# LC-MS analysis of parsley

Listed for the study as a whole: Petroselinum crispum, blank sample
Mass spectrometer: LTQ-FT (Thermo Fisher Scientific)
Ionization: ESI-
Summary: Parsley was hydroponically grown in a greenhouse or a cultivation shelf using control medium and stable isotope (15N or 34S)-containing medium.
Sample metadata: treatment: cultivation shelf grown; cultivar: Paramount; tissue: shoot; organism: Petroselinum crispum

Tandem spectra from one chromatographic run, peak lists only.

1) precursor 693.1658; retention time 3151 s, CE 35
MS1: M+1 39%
660.3038 100
517.3123 60
661.4413 28
675.4353 27
674.2872 22
649.3492 19
616.3718 18
453.3162 11
618.0648 7
659.2084 7
617.2020 6
619.2463 6
499.4045 6
630.4292 6
547.4742 5
643.3337 5
588.5640 5
631.5490 4
632.9833 4
510.5493 4

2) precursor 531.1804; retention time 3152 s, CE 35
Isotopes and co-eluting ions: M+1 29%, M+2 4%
253.0636 100
401.2117 37
271.1718 31
227.1765 12
270.1292 10
330.2034 8

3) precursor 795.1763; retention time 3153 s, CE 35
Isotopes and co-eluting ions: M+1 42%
751.2798 100
752.3734 38
764.4139 7
735.4700 5
720.2150 5
707.4660 4

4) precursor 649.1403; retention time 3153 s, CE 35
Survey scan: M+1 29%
473.4543 100
631.3472 46
474.3833 27
632.4604 26
587.5505 25
314.1520 20
589.4781 16
606.2892 15
313.2545 14
590.3063 11
588.7079 11
614.4016 10
605.2783 10
573.5158 7
618.6368 6
491.2228 6
299.2823 5
617.3759 5
608.1517 5
603.4445 5
633.2093 5
607.2654 5

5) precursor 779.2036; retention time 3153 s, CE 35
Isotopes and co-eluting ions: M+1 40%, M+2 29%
735.0638 100
691.1262 79
717.0889 22
617.1428 9
635.3389 7

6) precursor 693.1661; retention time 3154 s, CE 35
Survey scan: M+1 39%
660.3323 100
517.5155 59
661.4399 30
616.2599 28
675.5131 27
649.3741 21
648.2843 12
656.8813 10
674.3381 8
633.5937 8
631.3088 7
547.4777 7
619.4814 7
531.0037 7
549.3432 6
642.4241 6
499.5734 6
573.2421 5
617.2291 4
599.5115 4
607.4045 4
598.6165 4
643.4836 4
546.6330 4

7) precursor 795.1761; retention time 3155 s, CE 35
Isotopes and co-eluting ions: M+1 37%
751.2613 100
752.2673 67
777.3184 12
764.3964 6
778.5161 6
619.4221 5
763.7061 5

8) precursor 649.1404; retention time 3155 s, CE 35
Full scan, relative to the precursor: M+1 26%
473.3492 100
631.2956 60
632.3318 26
474.3838 21
589.2368 20
590.2454 19
313.1766 15
605.3776 9
606.4228 8
587.4045 8
614.2256 7
491.3739 7
588.2957 7
572.3562 6
487.1927 6
613.5274 5
355.0079 5
608.0937 5
455.3786 5
617.4485 4
492.1107 4

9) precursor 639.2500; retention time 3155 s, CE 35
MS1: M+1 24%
463.1321 100
477.3038 21
301.1767 16
315.1360 12
300.1032 7
323.2590 5

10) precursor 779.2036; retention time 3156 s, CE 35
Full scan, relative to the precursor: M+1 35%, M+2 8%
735.0602 100
691.1234 84
717.2108 25
617.1902 12
635.3325 8

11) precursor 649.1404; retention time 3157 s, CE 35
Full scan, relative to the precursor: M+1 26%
473.4672 100
631.3441 49
632.4067 24
474.3941 24
313.1920 17
606.2460 16
589.5807 12
605.3735 8
314.2730 7
590.4357 7
607.2841 7
588.5551 6
613.1654 5
423.4007 5
617.3682 4

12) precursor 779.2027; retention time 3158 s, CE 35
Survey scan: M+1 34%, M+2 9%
735.0640 100
691.2109 82
717.1486 25
617.2020 10
635.2853 7
